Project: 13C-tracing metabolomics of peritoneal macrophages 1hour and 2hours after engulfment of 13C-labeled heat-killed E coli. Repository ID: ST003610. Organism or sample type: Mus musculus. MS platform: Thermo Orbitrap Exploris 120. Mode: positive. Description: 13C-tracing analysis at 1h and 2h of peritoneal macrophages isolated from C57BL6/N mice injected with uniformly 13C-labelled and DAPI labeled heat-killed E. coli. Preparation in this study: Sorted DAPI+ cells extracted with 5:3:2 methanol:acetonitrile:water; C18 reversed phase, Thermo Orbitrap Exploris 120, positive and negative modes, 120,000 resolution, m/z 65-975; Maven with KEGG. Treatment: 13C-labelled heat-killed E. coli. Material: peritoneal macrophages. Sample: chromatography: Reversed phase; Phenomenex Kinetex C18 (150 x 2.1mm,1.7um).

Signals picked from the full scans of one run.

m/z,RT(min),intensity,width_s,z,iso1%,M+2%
259.894,3.83,2.8e5,8,-,-,-
282.910,3.83,1.0e6,6,-,-,-
203.081,3.83,4.1e5,10,-,-,-
98.015,3.83,3.5e5,5,-,-,-
241.884,3.83,3.0e5,7,-,-,-
173.030,3.83,2.1e5,7,-,-,-
72.937,3.83,1.9e5,5,-,-,-
295.871,3.84,2.3e5,10,-,-,-
94.546,3.84,2.2e5,4,-,-,-
107.020,3.85,4.3e5,11,-,-,-
199.029,3.85,2.6e5,6,-,-,-
247.943,3.85,2.5e5,6,-,-,-
404.816,3.85,1.9e5,7,-,-,-
74.096,3.86,2.8e5,5,-,-,-
761.700,3.86,1.9e5,2,-,-,-
320.884,3.86,3.0e5,8,-,-,-
181.995,3.86,2.2e5,4,-,-,-
277.860,3.87,3.8e5,5,-,-,-
182.990,3.87,3.4e5,4,-,-,-
154.994,3.87,3.4e5,4,-,-,-
176.013,3.88,1.9e5,9,-,-,-
78.999,3.88,1.6e5,2,-,-,-
142.967,3.88,1.2e5,9,-,-,-
131.035,3.88,5.4e5,4,-,-,-
119.029,3.88,4.4e5,4,-,-,-
161.970,3.88,2.1e5,6,-,-,-
425.215,3.88,2.1e5,14,-,-,-
303.904,3.88,1.9e5,6,-,-,-
174.021,3.88,1.9e5,2,-,-,-
202.016,3.88,1.4e5,6,-,-,-
154.992,3.89,5.3e5,2,-,-,-
99.514,3.89,3.4e5,11,-,-,-
67.996,3.89,1.9e5,4,-,-,-
181.988,3.89,1.6e5,5,-,-,-
139.018,3.89,1.5e5,2,-,-,-
197.992,3.89,1.3e5,2,-,-,-
122.964,3.89,1.9e5,7,-,-,-
150.128,3.89,1.6e5,6,-,-,-
154.986,3.90,2.1e5,2,-,-,-
288.892,3.90,2.0e5,2,-,-,-
